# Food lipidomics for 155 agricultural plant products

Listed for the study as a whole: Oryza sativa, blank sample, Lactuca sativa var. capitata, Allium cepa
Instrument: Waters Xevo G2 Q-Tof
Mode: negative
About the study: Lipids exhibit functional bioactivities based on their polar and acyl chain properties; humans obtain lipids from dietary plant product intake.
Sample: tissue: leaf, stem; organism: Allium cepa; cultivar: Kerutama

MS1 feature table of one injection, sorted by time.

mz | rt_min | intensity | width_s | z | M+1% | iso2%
765.433 | 2.44 | 3.8e2 | 1 | - | - | -
199.800 | 2.44 | 2.6e2 | 2 | - | - | -
607.400 | 2.44 | 2.1e2 | 2 | - | - | -
320.717 | 2.45 | 2.7e2 | 3 | - | - | -
144.878 | 2.45 | 2.5e2 | 3 | - | - | -
137.014 | 2.46 | 3.3e2 | 1 | - | - | -
693.458 | 2.46 | 3.2e2 | 3 | - | - | -
672.469 | 2.46 | 2.1e2 | 4 | - | - | -
852.458 | 2.46 | 1.9e2 | 1 | - | - | -
199.806 | 2.47 | 3.9e2 | 3 | - | - | -
197.805 | 2.48 | 5.8e2 | 2 | - | - | -
160.842 | 2.48 | 4.5e2 | 3 | - | - | -
773.465 | 2.48 | 2.9e2 | 3 | - | - | -
322.714 | 2.48 | 2.3e2 | 4 | - | - | -
1011.548 | 2.48 | 2.1e2 | 3 | - | - | -
846.387 | 2.49 | 5.2e2 | 4 | 1 | 24 | -
844.439 | 2.49 | 6.9e2 | 2 | - | - | -
691.440 | 2.49 | 2.9e2 | 1 | - | - | -
199.802 | 2.51 | 2.4e2 | 3 | - | - | -
773.455 | 2.51 | 2.2e2 | 3 | - | - | -
760.256 | 2.53 | 4.2e2 | 3 | - | - | -
137.010 | 2.53 | 2.0e2 | 2 | - | - | -
664.425 | 2.53 | 6.4e2 | 2 | - | - | -
697.488 | 2.53 | 2.2e2 | 3 | - | - | -
762.239 | 2.54 | 5.5e2 | 2 | - | - | -
136.051 | 2.54 | 3.7e2 | 1 | - | - | -
671.460 | 2.54 | 5.6e2 | 2 | - | - | -
722.468 | 2.55 | 3.9e2 | 2 | - | - | -
756.457 | 2.55 | 3.1e2 | 3 | - | - | -
696.471 | 2.55 | 1.9e2 | 2 | - | - | -
772.453 | 2.55 | 3.1e2 | 2 | - | - | -
142.881 | 2.55 | 2.8e2 | 2 | - | - | -
775.497 | 2.55 | 3.0e2 | 3 | - | - | -
144.881 | 2.56 | 6.2e2 | 2 | - | - | -
772.469 | 2.56 | 4.1e2 | 3 | - | - | -
672.473 | 2.56 | 2.6e2 | 2 | - | - | -
734.327 | 2.57 | 3.1e2 | 2 | - | - | -
691.424 | 2.57 | 2.6e2 | 3 | - | - | -
261.892 | 2.58 | 4.5e2 | 2 | - | - | -
762.270 | 2.58 | 3.8e2 | 2 | - | - | -
661.400 | 2.58 | 3.1e2 | 4 | - | - | -
873.534 | 2.58 | 4.3e2 | 4 | - | - | -
671.492 | 2.58 | 3.5e2 | 2 | - | - | -
646.414 | 2.58 | 3.2e2 | 3 | - | - | -
840.484 | 2.59 | 2.0e2 | 4 | - | - | -
148.050 | 2.59 | 2.8e2 | 2 | - | - | -
429.096 | 2.59 | 2.0e2 | 2 | - | - | -
299.867 | 2.59 | 2.0e2 | 2 | - | - | -
109.038 | 2.60 | 5.2e2 | 2 | - | - | -
174.959 | 2.60 | 3.6e2 | 1 | - | - | -
696.478 | 2.60 | 3.5e2 | 4 | - | - | -
740.420 | 2.60 | 5.2e2 | 3 | 1 | 71 | -
841.489 | 2.60 | 4.5e2 | 5 | - | - | -
199.806 | 2.60 | 3.7e2 | 3 | - | - | -
849.504 | 2.61 | 7.4e2 | 4 | - | - | -
261.895 | 2.61 | 2.7e2 | 3 | - | - | -
670.465 | 2.61 | 2.6e2 | 2 | - | - | -
195.812 | 2.61 | 8.1e2 | 3 | - | - | -
850.502 | 2.61 | 6.8e2 | 1 | - | - | -
868.505 | 2.61 | 4.0e2 | 3 | - | - | -
866.482 | 2.61 | 2.5e2 | 3 | - | - | -
842.494 | 2.61 | 4.1e2 | 2 | - | - | -
199.800 | 2.61 | 4.0e2 | 3 | - | - | -
660.424 | 2.61 | 2.2e2 | 2 | - | - | -
144.925 | 2.61 | 2.0e2 | 1 | - | - | -
693.439 | 2.62 | 5.9e2 | 2 | - | - | -
884.404 | 2.62 | 2.1e2 | 3 | - | - | -
661.419 | 2.62 | 2.8e2 | 2 | - | - | -
856.498 | 2.62 | 2.4e2 | 2 | - | - | -
174.957 | 2.62 | 2.4e2 | 2 | - | - | -
882.443 | 2.63 | 4.3e2 | 2 | 1 | 56 | -
773.465 | 2.63 | 4.2e2 | 5 | - | - | -
106.042 | 2.63 | 3.5e2 | 1 | - | - | -
322.715 | 2.63 | 3.5e2 | 1 | - | - | -
786.482 | 2.64 | 7.2e2 | 2 | - | - | -
873.519 | 2.64 | 3.8e2 | 2 | - | - | -
160.841 | 2.64 | 2.2e2 | 3 | - | - | -
429.088 | 2.64 | 2.0e2 | 1 | - | - | -
144.920 | 2.64 | 2.2e2 | 5 | - | - | -
697.480 | 2.65 | 3.2e2 | 2 | - | - | -
106.038 | 2.66 | 2.2e2 | 2 | - | - | -
907.552 | 2.66 | 1.9e2 | 2 | - | - | -
325.276 | 2.66 | 6.0e2 | 1 | - | - | -
695.470 | 2.66 | 4.8e2 | 2 | - | - | -
379.154 | 2.66 | 3.9e2 | 1 | - | - | -
691.428 | 2.66 | 1.9e2 | 3 | - | - | -
322.709 | 2.67 | 2.5e2 | 4 | - | - | -
968.571 | 2.68 | 3.4e2 | 4 | - | - | -
162.837 | 2.68 | 2.9e2 | 2 | - | - | -
259.820 | 2.68 | 2.2e2 | 4 | - | - | -
868.520 | 2.68 | 4.6e2 | 2 | - | - | -
995.553 | 2.69 | 7.6e2 | 4 | - | - | -
636.397 | 2.69 | 2.2e2 | 2 | - | - | -
645.426 | 2.69 | 6.6e2 | 3 | - | - | -
1003.528 | 2.69 | 3.0e2 | 2 | - | - | -
1014.574 | 2.69 | 4.8e2 | 1 | - | - | -
1013.572 | 2.69 | 4.1e2 | 4 | - | - | -
109.036 | 2.70 | 6.5e2 | 1 | - | - | -
967.565 | 2.70 | 5.6e2 | 3 | - | - | -
851.523 | 2.70 | 3.7e2 | 2 | - | - | -
760.252 | 2.70 | 3.0e2 | 2 | 1 | 64 | -
142.881 | 2.70 | 2.5e2 | 2 | - | - | -
867.504 | 2.70 | 2.2e2 | 2 | - | - | -
951.574 | 2.71 | 7.4e2 | 4 | 1 | 63 | -
763.267 | 2.71 | 3.6e2 | 3 | - | - | -
123.057 | 2.71 | 2.5e2 | 5 | - | - | -
695.457 | 2.71 | 4.7e2 | 2 | - | - | -
866.492 | 2.71 | 4.2e2 | 2 | - | - | -
1049.538 | 2.71 | 2.9e2 | 4 | - | - | -
159.974 | 2.71 | 2.4e2 | 4 | - | - | -
129.934 | 2.71 | 2.0e2 | 3 | - | - | -
195.812 | 2.73 | 6.7e2 | 7 | - | - | -
136.049 | 2.73 | 2.4e2 | 4 | - | - | -
1111.534 | 2.73 | 2.1e2 | 2 | - | - | -
669.458 | 2.73 | 4.6e2 | 1 | - | - | -
691.439 | 2.73 | 3.7e2 | 2 | - | - | -
160.844 | 2.73 | 3.3e2 | 3 | - | - | -
964.489 | 2.73 | 2.4e2 | 2 | - | - | -
671.470 | 2.74 | 5.0e2 | 8 | - | - | -
199.809 | 2.74 | 4.9e2 | 3 | - | - | -
320.717 | 2.74 | 3.0e2 | 4 | - | - | -
107.027 | 2.74 | 2.1e2 | 2 | - | - | -
197.807 | 2.75 | 8.3e2 | 2 | - | - | -
672.466 | 2.75 | 3.5e2 | 3 | - | - | -
106.042 | 2.75 | 2.6e2 | 2 | - | - | -
162.838 | 2.75 | 5.2e2 | 2 | - | - | -
327.289 | 2.75 | 2.5e2 | 2 | - | - | -
485.068 | 2.75 | 2.4e2 | 2 | - | - | -
831.490 | 2.75 | 5.5e2 | 6 | - | - | -
297.873 | 2.75 | 2.0e2 | 3 | - | - | -
499.362 | 2.76 | 7.9e2 | 3 | - | - | -
693.442 | 2.76 | 2.1e2 | 5 | - | - | -
148.051 | 2.77 | 4.6e2 | 2 | - | - | -
860.391 | 2.77 | 2.0e2 | 3 | - | - | -
478.354 | 2.78 | 4.6e2 | 3 | - | - | -
860.410 | 2.78 | 4.1e2 | 4 | 1 | 75 | -
858.452 | 2.79 | 6.3e2 | 6 | - | - | -
261.898 | 2.79 | 3.9e2 | 3 | - | - | -
199.805 | 2.80 | 6.6e2 | 4 | - | - | -
829.492 | 2.80 | 2.1e2 | 2 | - | - | -
697.469 | 2.80 | 1.9e2 | 3 | - | - | -
858.432 | 2.81 | 5.5e2 | 5 | - | - | -
670.464 | 2.81 | 1.9e2 | 4 | - | - | -
788.520 | 2.82 | 3.9e2 | 3 | - | - | -
775.480 | 2.82 | 2.2e2 | 2 | - | - | -
123.053 | 2.82 | 1.9e2 | 4 | - | - | -
758.464 | 2.83 | 1.9e2 | 1 | - | - | -
101.933 | 2.83 | 4.9e2 | 1 | - | - | -
136.051 | 2.84 | 1.9e2 | 4 | - | - | -
695.460 | 2.85 | 3.7e2 | 2 | - | - | -
786.497 | 2.85 | 6.0e2 | 3 | 1 | 62 | -
220.846 | 2.86 | 3.5e2 | 3 | - | - | -
259.812 | 2.86 | 3.4e2 | 2 | - | - | -
144.923 | 2.86 | 2.8e2 | 1 | - | - | -
990.558 | 2.86 | 2.0e2 | 2 | - | - | -
695.477 | 2.87 | 6.2e2 | 3 | - | - | -
693.450 | 2.87 | 3.8e2 | 4 | - | - | -
762.251 | 2.87 | 2.4e2 | 2 | - | - | -
384.163 | 2.87 | 5.7e2 | 2 | - | - | -
356.168 | 2.87 | 5.4e2 | 3 | - | - | -
101.933 | 2.87 | 5.0e2 | 3 | - | - | -
679.398 | 2.87 | 4.8e2 | 1 | - | - | -
760.257 | 2.87 | 4.3e2 | 1 | - | - | -
594.400 | 2.87 | 1.9e2 | 2 | - | - | -
669.447 | 2.88 | 5.3e2 | 3 | - | - | -
775.495 | 2.88 | 5.2e2 | 3 | - | - | -
851.508 | 2.88 | 3.8e2 | 1 | - | - | -
670.466 | 2.88 | 3.0e2 | 2 | - | - | -
987.553 | 2.88 | 2.8e2 | 2 | - | - | -
774.498 | 2.88 | 6.0e2 | 2 | - | - | -
672.472 | 2.88 | 2.6e2 | 2 | - | - | -
182.839 | 2.88 | 2.1e2 | 2 | - | - | -
385.167 | 2.89 | 4.1e2 | 3 | - | - | -
857.557 | 2.89 | 5.5e2 | 1 | - | - | -
320.718 | 2.89 | 2.6e2 | 2 | - | - | -
225.800 | 2.89 | 2.1e2 | 4 | - | - | -
384.169 | 2.90 | 6.7e2 | 2 | - | - | -
257.818 | 2.90 | 5.1e2 | 4 | - | - | -
831.504 | 2.90 | 4.9e2 | 3 | - | - | -
137.007 | 2.90 | 4.8e2 | 3 | - | - | -
1014.570 | 2.90 | 2.0e2 | 1 | - | - | -
160.839 | 2.91 | 2.3e2 | 2 | - | - | -
852.525 | 2.91 | 6.4e2 | 1 | - | - | -
857.527 | 2.91 | 2.4e2 | 3 | - | - | -
849.515 | 2.92 | 7.1e2 | 2 | - | - | -
841.482 | 2.92 | 5.3e2 | 3 | - | - | -
789.516 | 2.92 | 6.8e2 | 2 | - | - | -
159.975 | 2.92 | 3.1e2 | 3 | - | - | -
863.509 | 2.92 | 1.9e2 | 2 | - | - | -
843.488 | 2.93 | 5.0e2 | 4 | - | - | -
162.837 | 2.93 | 2.8e2 | 2 | - | - | -
758.475 | 2.93 | 2.7e2 | 3 | - | - | -
645.419 | 2.93 | 2.1e2 | 2 | - | - | -
1597.342 | 2.93 | 3.8e2 | 2 | - | - | -
200.860 | 2.93 | 3.5e2 | 2 | - | - | -
837.524 | 2.94 | 7.6e2 | 1 | - | - | -
842.489 | 2.94 | 5.3e2 | 3 | - | - | -
849.504 | 2.94 | 4.7e2 | 3 | - | - | -
252.996 | 2.94 | 1.9e2 | 2 | - | - | -
824.489 | 2.94 | 5.6e2 | 1 | - | - | -
144.882 | 2.94 | 4.1e2 | 6 | - | - | -
148.049 | 2.94 | 4.1e2 | 1 | - | - | -
142.879 | 2.94 | 2.1e2 | 2 | - | - | -
775.490 | 2.94 | 6.1e2 | 2 | - | - | -
868.509 | 2.94 | 3.9e2 | 3 | - | - | -
965.481 | 2.94 | 2.4e2 | 4 | - | - | -
137.008 | 2.94 | 2.2e2 | 2 | - | - | -
160.840 | 2.95 | 2.6e2 | 2 | - | - | -
137.033 | 2.95 | 2.5e2 | 2 | - | - | -
949.502 | 2.96 | 6.0e2 | 4 | - | - | -
889.501 | 2.96 | 4.5e2 | 2 | - | - | -
806.514 | 2.96 | 4.8e2 | 4 | - | - | -
671.468 | 2.96 | 4.5e2 | 1 | - | - | -
903.499 | 2.96 | 4.6e2 | 3 | - | - | -
947.492 | 2.96 | 4.6e2 | 3 | - | - | -
950.498 | 2.97 | 4.8e2 | 3 | - | - | -
844.473 | 2.97 | 1.9e2 | 1 | - | - | -
662.448 | 2.97 | 3.9e2 | 2 | - | - | -
513.310 | 2.97 | 2.9e2 | 1 | - | - | -
670.451 | 2.97 | 2.8e2 | 2 | - | - | -
697.477 | 2.97 | 2.5e2 | 3 | - | - | -
887.471 | 2.98 | 7.8e2 | 2 | - | - | -
824.480 | 2.98 | 5.3e2 | 3 | - | - | -
888.496 | 2.98 | 3.9e2 | 3 | - | - | -
261.892 | 2.98 | 3.3e2 | 2 | - | - | -
221.843 | 2.99 | 8.3e2 | 3 | - | - | -
116.932 | 2.99 | 2.0e2 | 3 | - | - | -
669.458 | 2.99 | 5.6e2 | 3 | - | - | -
142.880 | 2.99 | 5.0e2 | 2 | - | - | -
693.443 | 2.99 | 2.5e2 | 2 | - | - | -
106.040 | 2.99 | 2.1e2 | 3 | - | - | -
595.387 | 3.00 | 2.1e2 | 1 | - | - | -
696.482 | 3.00 | 1.9e2 | 2 | - | - | -
180.838 | 3.01 | 7.8e2 | 2 | - | - | -
174.957 | 3.01 | 2.6e2 | 2 | - | - | -
688.500 | 3.01 | 2.3e2 | 2 | - | - | -
847.494 | 3.01 | 2.0e2 | 2 | - | - | -
687.504 | 3.02 | 3.8e2 | 3 | - | - | -
758.487 | 3.02 | 3.7e2 | 1 | - | - | -
144.881 | 3.02 | 2.6e2 | 3 | - | - | -
671.466 | 3.02 | 8.0e2 | 4 | - | - | -
297.866 | 3.02 | 2.8e2 | 1 | - | - | -
694.462 | 3.02 | 2.8e2 | 2 | - | - | -
153.868 | 3.02 | 2.2e2 | 3 | - | - | -
669.450 | 3.02 | 5.3e2 | 2 | - | - | -
666.452 | 3.03 | 1.9e2 | 2 | - | - | -
693.453 | 3.03 | 5.3e2 | 3 | - | - | -
760.489 | 3.03 | 4.8e2 | 3 | 1 | 41 | -
645.414 | 3.03 | 3.5e2 | 3 | - | - | -
182.839 | 3.03 | 1.9e2 | 2 | - | - | -
729.474 | 3.04 | 2.3e2 | 2 | - | - | -
677.481 | 3.04 | 2.2e2 | 3 | - | - | -
136.052 | 3.04 | 1.9e2 | 2 | - | - | -
759.490 | 3.04 | 3.1e2 | 3 | - | - | -
322.715 | 3.04 | 3.1e2 | 2 | - | - | -
160.841 | 3.04 | 2.4e2 | 2 | - | - | -
182.836 | 3.04 | 2.3e2 | 2 | - | - | -
123.055 | 3.06 | 2.2e2 | 5 | - | - | -
824.490 | 3.06 | 3.8e2 | 3 | - | - | -
670.451 | 3.06 | 3.7e2 | 2 | - | - | -
144.880 | 3.06 | 3.5e2 | 3 | - | - | -
832.541 | 3.06 | 2.5e2 | 3 | - | - | -
858.556 | 3.08 | 7.0e2 | 3 | 1 | 49 | -
975.593 | 3.08 | 3.3e2 | 5 | - | - | -
624.455 | 3.08 | 2.5e2 | 2 | - | - | -
225.797 | 3.08 | 5.4e2 | 4 | - | - | -
842.554 | 3.08 | 4.5e2 | 5 | - | - | -
255.822 | 3.08 | 4.3e2 | 7 | - | - | -
160.843 | 3.08 | 3.9e2 | 2 | - | - | -
695.466 | 3.09 | 6.1e2 | 2 | - | - | -
672.474 | 3.09 | 2.6e2 | 3 | - | - | -
623.455 | 3.09 | 2.7e2 | 4 | - | - | -
142.884 | 3.10 | 3.3e2 | 5 | - | - | -
843.556 | 3.10 | 3.0e2 | 2 | - | - | -
137.009 | 3.11 | 3.6e2 | 2 | - | - | -
257.820 | 3.11 | 4.6e2 | 4 | - | - | -
144.885 | 3.11 | 4.6e2 | 2 | - | - | -
816.542 | 3.11 | 3.0e2 | 5 | - | - | -
927.550 | 3.11 | 2.8e2 | 2 | - | - | -
825.498 | 3.12 | 6.7e2 | 4 | 1 | 47 | 81
1001.597 | 3.12 | 2.7e2 | 2 | - | - | -
583.379 | 3.12 | 5.9e2 | 4 | - | - | -
812.483 | 3.12 | 2.1e2 | 1 | - | - | -
858.539 | 3.13 | 4.4e2 | 2 | - | - | -
116.928 | 3.13 | 2.5e2 | 3 | - | - | -
788.513 | 3.13 | 7.6e2 | 5 | - | - | -
734.474 | 3.13 | 4.9e2 | 4 | - | - | -
833.525 | 3.13 | 3.7e2 | 3 | - | - | -
697.399 | 3.13 | 3.3e2 | 3 | - | - | -
101.935 | 3.13 | 2.9e2 | 2 | - | - | -
584.387 | 3.14 | 4.4e2 | 3 | - | - | -
816.559 | 3.14 | 4.0e2 | 5 | - | - | -
887.488 | 3.14 | 3.0e2 | 2 | - | - | -
950.487 | 3.14 | 2.8e2 | 3 | - | - | -
840.530 | 3.14 | 2.4e2 | 2 | - | - | -
162.839 | 3.14 | 2.2e2 | 4 | - | - | -
828.524 | 3.14 | 1.9e2 | 3 | - | - | -
636.406 | 3.14 | 3.0e2 | 4 | - | - | -
791.519 | 3.14 | 2.6e2 | 4 | - | - | -
187.944 | 3.14 | 2.1e2 | 5 | - | - | -
669.447 | 3.15 | 4.5e2 | 4 | - | - | -
822.529 | 3.15 | 4.5e2 | 2 | - | - | -
695.476 | 3.15 | 3.2e2 | 4 | - | - | -
159.978 | 3.15 | 2.7e2 | 7 | - | - | -
735.475 | 3.16 | 2.4e2 | 3 | - | - | -
144.880 | 3.18 | 3.2e2 | 6 | - | - | -
963.350 | 3.19 | 4.2e2 | 3 | - | - | -
257.821 | 3.19 | 2.8e2 | 6 | - | - | -
957.416 | 3.19 | 2.1e2 | 6 | - | - | -
681.411 | 3.21 | 4.8e2 | 6 | 1 | 63 | -
752.489 | 3.21 | 2.9e2 | 5 | - | - | -
967.451 | 3.21 | 2.5e2 | 5 | - | - | -
136.047 | 3.21 | 2.4e2 | 5 | - | - | -
134.895 | 3.23 | 2.3e2 | 5 | - | - | -
834.547 | 3.24 | 5.9e2 | 10 | - | - | -
669.449 | 3.24 | 5.3e2 | 11 | - | - | -
787.466 | 3.24 | 4.7e2 | 5 | - | - | -
979.368 | 3.25 | 3.4e2 | 5 | - | - | -
953.545 | 3.25 | 2.9e2 | 4 | - | - | -
861.428 | 3.25 | 2.7e2 | 3 | - | - | -
144.880 | 3.26 | 5.6e2 | 3 | - | - | -
255.827 | 3.26 | 3.9e2 | 3 | - | - | -
199.805 | 3.27 | 5.5e2 | 11 | - | - | -
695.467 | 3.27 | 5.0e2 | 3 | - | - | -
221.843 | 3.27 | 4.9e2 | 6 | - | - | -
877.536 | 3.27 | 2.6e2 | 6 | - | - | -
786.511 | 3.28 | 3.4e2 | 2 | - | - | -
670.445 | 3.28 | 2.9e2 | 4 | - | - | -
599.389 | 3.28 | 2.0e2 | 4 | - | - | -
818.546 | 3.28 | 4.4e2 | 5 | - | - | -
772.516 | 3.28 | 4.1e2 | 3 | 1 | 36 | -
669.460 | 3.28 | 6.1e2 | 3 | - | - | -
160.841 | 3.29 | 2.7e2 | 4 | - | - | -
610.395 | 3.29 | 2.1e2 | 2 | - | - | -
730.508 | 3.29 | 2.1e2 | 2 | - | - | -
221.846 | 3.29 | 6.9e2 | 1 | - | - | -
320.717 | 3.29 | 3.3e2 | 2 | - | - | -
609.394 | 3.29 | 3.1e2 | 3 | - | - | -
672.459 | 3.29 | 2.5e2 | 2 | - | - | -
829.475 | 3.30 | 6.3e2 | 2 | - | - | -
695.462 | 3.30 | 5.7e2 | 9 | - | - | -
219.846 | 3.30 | 7.5e2 | 9 | - | - | -
693.443 | 3.30 | 4.8e2 | 2 | - | - | -
772.532 | 3.30 | 2.3e2 | 3 | - | - | -
760.487 | 3.30 | 7.2e2 | 3 | - | - | -
829.494 | 3.30 | 3.9e2 | 3 | 1 | 75 | -
840.544 | 3.30 | 2.4e2 | 2 | - | - | -
746.485 | 3.30 | 2.0e2 | 1 | - | - | -
834.456 | 3.31 | 4.1e2 | 4 | - | - | -
159.978 | 3.31 | 3.6e2 | 3 | - | - | -
865.394 | 3.31 | 3.5e2 | 2 | - | - | -
261.896 | 3.31 | 2.3e2 | 2 | - | - | -
153.869 | 3.31 | 2.0e2 | 3 | - | - | -
672.470 | 3.32 | 4.5e2 | 2 | - | - | -
835.443 | 3.32 | 2.8e2 | 2 | - | - | -
116.928 | 3.32 | 2.7e2 | 2 | - | - | -
146.878 | 3.32 | 1.9e2 | 3 | - | - | -
738.503 | 3.32 | 5.2e2 | 4 | - | - | -
863.436 | 3.32 | 4.8e2 | 3 | - | - | -
531.370 | 3.32 | 2.4e2 | 2 | - | - | -
816.535 | 3.33 | 7.3e2 | 7 | 1 | 29 | -
1013.551 | 3.33 | 5.7e2 | 5 | - | - | -
913.594 | 3.33 | 2.3e2 | 3 | - | - | -
912.592 | 3.33 | 1.9e2 | 3 | - | - | -
816.554 | 3.33 | 7.0e2 | 2 | - | - | -
255.823 | 3.33 | 2.8e2 | 3 | - | - | -
671.463 | 3.33 | 6.9e2 | 6 | - | - | -
383.190 | 3.33 | 4.0e2 | 2 | - | - | -
200.856 | 3.33 | 2.2e2 | 4 | - | - | -
195.810 | 3.35 | 7.9e2 | 12 | - | - | -
824.532 | 3.35 | 8.2e2 | 4 | - | - | -
825.552 | 3.35 | 8.0e2 | 4 | - | - | -
980.573 | 3.35 | 3.4e2 | 6 | - | - | -
941.430 | 3.35 | 3.0e2 | 4 | - | - | -
160.844 | 3.36 | 3.6e2 | 4 | - | - | -
162.838 | 3.36 | 2.6e2 | 5 | - | - | -
788.528 | 3.38 | 3.3e2 | 8 | - | - | -
1012.569 | 3.38 | 1.9e2 | 6 | - | - | -
101.936 | 3.39 | 5.4e2 | 4 | - | - | -
969.576 | 3.39 | 5.2e2 | 5 | - | - | -
736.270 | 3.39 | 3.7e2 | 4 | - | - | -
844.531 | 3.39 | 3.2e2 | 5 | - | - | -
765.455 | 3.40 | 6.4e2 | 4 | - | - | -
142.884 | 3.40 | 6.0e2 | 2 | - | - | -
981.438 | 3.40 | 2.2e2 | 5 | - | - | -
669.487 | 3.42 | 2.8e2 | 13 | - | - | -
742.482 | 3.42 | 2.6e2 | 6 | - | - | -
956.561 | 3.43 | 6.6e2 | 3 | - | - | -
697.469 | 3.43 | 2.9e2 | 5 | - | - | -
957.581 | 3.43 | 2.5e2 | 6 | - | - | -
106.042 | 3.43 | 2.3e2 | 7 | - | - | -
789.483 | 3.43 | 2.3e2 | 9 | - | - | -
322.713 | 3.45 | 4.7e2 | 8 | - | - | -
144.883 | 3.45 | 3.5e2 | 9 | - | - | -
672.477 | 3.45 | 2.6e2 | 16 | - | - | -
199.811 | 3.46 | 3.1e2 | 7 | - | - | -
1019.621 | 3.49 | 3.9e2 | 7 | - | - | -
1024.581 | 3.55 | 3.0e2 | 8 | - | - | -
792.484 | 3.59 | 3.4e2 | 14 | - | - | -
791.514 | 3.62 | 3.7e2 | 16 | - | - | -
